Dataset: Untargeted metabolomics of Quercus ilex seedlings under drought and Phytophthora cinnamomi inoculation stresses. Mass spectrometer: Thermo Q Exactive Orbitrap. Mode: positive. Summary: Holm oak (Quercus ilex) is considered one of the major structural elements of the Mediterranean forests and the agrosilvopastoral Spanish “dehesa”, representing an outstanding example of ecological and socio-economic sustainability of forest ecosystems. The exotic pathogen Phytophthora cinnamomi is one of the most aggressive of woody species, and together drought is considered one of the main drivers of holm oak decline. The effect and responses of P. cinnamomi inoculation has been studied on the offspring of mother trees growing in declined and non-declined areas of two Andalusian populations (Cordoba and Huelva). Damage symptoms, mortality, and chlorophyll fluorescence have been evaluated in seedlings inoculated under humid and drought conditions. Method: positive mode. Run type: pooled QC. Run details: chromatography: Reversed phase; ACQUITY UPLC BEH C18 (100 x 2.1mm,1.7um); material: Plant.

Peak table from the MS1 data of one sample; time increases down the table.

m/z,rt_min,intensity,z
345.299,7.79,1.9e6,1
309.278,7.79,1.3e6,-
541.297,7.79,9.2e5,-
475.193,7.80,6.4e6,1
741.180,7.80,1.3e6,-
763.162,7.80,1.2e6,-
601.261,7.80,9.2e5,-
505.203,7.80,8.9e5,-
245.151,7.81,1.5e6,-
205.158,7.81,1.1e6,-
251.125,7.84,9.4e6,1
231.135,7.84,2.3e6,-
165.127,7.84,2.1e6,-
257.174,7.84,2.1e6,-
243.159,7.84,2.0e6,-
227.104,7.84,2.0e6,-
246.169,7.84,1.7e6,-
229.143,7.84,1.6e6,-
147.117,7.84,1.4e6,-
209.153,7.86,2.5e6,1
579.219,7.86,9.8e5,-
529.333,7.87,2.7e6,1
235.166,7.87,2.2e6,-
139.054,7.87,1.5e6,-
195.174,7.87,1.1e6,-
195.138,7.87,1.0e6,-
226.180,7.88,7.1e6,1
527.245,7.88,5.0e6,1
351.213,7.88,3.4e6,1
227.164,7.88,1.3e6,-
535.250,7.88,1.2e6,-
346.258,7.88,1.1e6,-
229.179,7.90,4.7e6,1
251.161,7.90,3.2e6,1
625.318,7.90,1.2e6,1
359.075,7.91,3.6e6,-
381.057,7.91,3.1e6,-
293.210,7.91,1.4e6,1
315.192,7.92,2.1e6,1
489.356,7.92,1.5e6,1
250.177,7.94,7.4e6,1
313.140,7.94,1.4e6,-
547.250,7.94,9.7e5,-
453.335,7.95,4.5e6,1
165.127,7.95,1.8e6,-
668.435,7.95,1.6e6,1
279.093,7.95,1.4e6,-
211.169,7.95,9.8e5,-
275.161,7.95,9.2e5,-
517.240,7.96,2.7e6,1
277.177,7.98,5.3e6,1
255.195,7.98,1.8e6,-
249.146,7.98,1.7e6,-
237.145,7.98,9.5e5,-
203.179,7.99,3.8e6,1
423.234,7.99,3.7e6,1
221.189,7.99,2.5e6,-
241.140,7.99,1.5e6,-
363.250,7.99,8.9e5,-
193.158,8.01,3.6e6,-
233.151,8.01,3.1e6,-
539.282,8.01,1.8e6,1
367.281,8.05,3.8e6,1
453.335,8.05,3.1e6,-
521.271,8.05,2.9e6,1
239.125,8.05,2.1e6,-
489.356,8.05,9.7e5,1
277.177,8.06,6.3e6,1
819.449,8.06,2.6e6,1
255.195,8.06,2.3e6,-
783.190,8.06,2.1e6,1
805.172,8.06,2.0e6,1
217.143,8.06,1.3e6,-
421.219,8.06,1.2e6,1
531.349,8.07,3.7e6,1
235.166,8.07,1.9e6,-
501.209,8.07,1.4e6,-
105.033,8.07,1.1e6,-
291.195,8.07,1.0e6,-
383.276,8.09,8.5e6,1
537.266,8.09,4.4e6,1
307.263,8.09,1.8e6,-
689.386,8.12,1.6e6,1
409.161,8.12,1.4e6,-
577.297,8.12,9.7e5,-
505.351,8.12,8.9e5,-
385.292,8.13,2.5e6,1
140.068,8.14,1.8e6,-
379.245,8.14,1.2e6,1
259.166,8.16,1.1e6,-
333.263,8.17,4.6e6,-
355.245,8.17,4.2e6,1
237.184,8.17,3.0e6,-
297.242,8.17,1.1e6,-
531.349,8.18,5.5e6,1
671.375,8.18,4.7e6,1
527.245,8.18,2.6e6,-
509.367,8.18,1.0e6,-
194.117,8.18,8.9e5,-
489.356,8.20,6.2e6,1
668.436,8.20,4.5e6,1
529.334,8.20,4.2e6,1
353.229,8.20,3.0e6,-
205.158,8.20,2.8e6,-
451.320,8.20,2.5e6,1
557.292,8.20,2.1e6,1
341.266,8.20,1.9e6,1
471.346,8.20,1.9e6,1
251.059,8.20,1.7e6,-
541.297,8.20,1.4e6,1
227.164,8.20,1.3e6,-
735.361,8.20,1.1e6,-
241.216,8.20,1.1e6,-
283.085,8.20,1.0e6,-
193.119,8.20,9.0e5,-
261.182,8.21,3.4e6,1
231.135,8.21,1.3e6,-
383.276,8.22,9.6e6,1
325.273,8.22,1.8e6,-
379.172,8.22,9.9e5,-
317.135,8.24,1.1e6,-
513.230,8.25,3.9e6,-
279.193,8.25,2.3e6,1
203.179,8.28,6.0e6,1
259.094,8.28,1.7e6,-
163.039,8.28,1.2e6,-
385.164,8.28,1.0e6,1
425.250,8.28,9.9e5,-
395.276,8.28,8.7e5,-
251.161,8.29,2.7e6,-
193.158,8.29,1.6e6,-
211.169,8.29,1.4e6,-
531.349,8.31,3.7e6,1
263.125,8.31,1.0e6,-
509.367,8.31,9.4e5,1
276.268,8.35,9.2e6,1
125.986,8.35,8.1e6,-
555.277,8.35,4.8e6,1
311.219,8.36,1.5e6,-
221.190,8.36,1.5e6,-
255.156,8.36,1.3e6,-
271.226,8.36,8.8e5,-
170.096,8.40,1.2e6,1
529.333,8.41,4.7e6,1
309.278,8.41,1.2e6,1
273.153,8.41,1.0e6,-
249.146,8.43,2.6e6,-
291.268,8.43,1.4e6,1
227.164,8.43,1.0e6,-
249.109,8.44,2.6e6,-
341.266,8.44,2.3e6,1
537.266,8.44,1.5e6,1
141.091,8.44,1.3e6,-
847.183,8.45,6.0e6,1
825.201,8.45,5.5e6,1
381.260,8.45,1.5e6,-
432.077,8.45,1.4e6,-
161.096,8.47,2.6e6,-
165.054,8.47,2.2e6,-
203.106,8.47,1.8e6,-
183.065,8.47,1.2e6,-
365.163,8.47,1.2e6,-
221.117,8.47,1.2e6,-
225.091,8.47,1.1e6,-
239.127,8.47,1.1e6,-
339.154,8.47,9.3e5,-
437.193,8.48,8.4e6,1
415.211,8.48,3.2e6,-
191.143,8.48,2.8e6,-
432.237,8.48,2.1e6,-
425.250,8.48,1.6e6,1
213.124,8.48,1.3e6,-
149.096,8.48,1.1e6,-
521.271,8.50,2.3e6,1
123.117,8.51,2.5e6,-
253.074,8.51,2.1e6,-
275.200,8.51,2.1e6,-
285.100,8.51,1.2e6,-
297.182,8.51,9.4e5,-
625.319,8.51,8.9e5,-
105.033,8.52,3.5e6,-
673.391,8.52,2.7e6,1
181.122,8.52,2.4e6,-
167.070,8.52,1.9e6,-
497.214,8.52,1.3e6,-
227.161,8.52,8.8e5,-
245.114,8.54,8.8e6,1
347.315,8.54,1.9e6,1
293.283,8.55,2.5e6,1
329.304,8.55,1.1e6,-
311.294,8.55,1.1e6,1
259.166,8.56,1.2e6,-
275.161,8.58,1.5e6,-
253.179,8.58,1.1e6,-
365.265,8.59,1.8e6,1
337.067,8.59,1.1e6,-
315.086,8.59,1.0e6,-
253.140,8.60,4.2e6,-
825.201,8.62,4.7e6,1
555.277,8.62,4.7e6,1
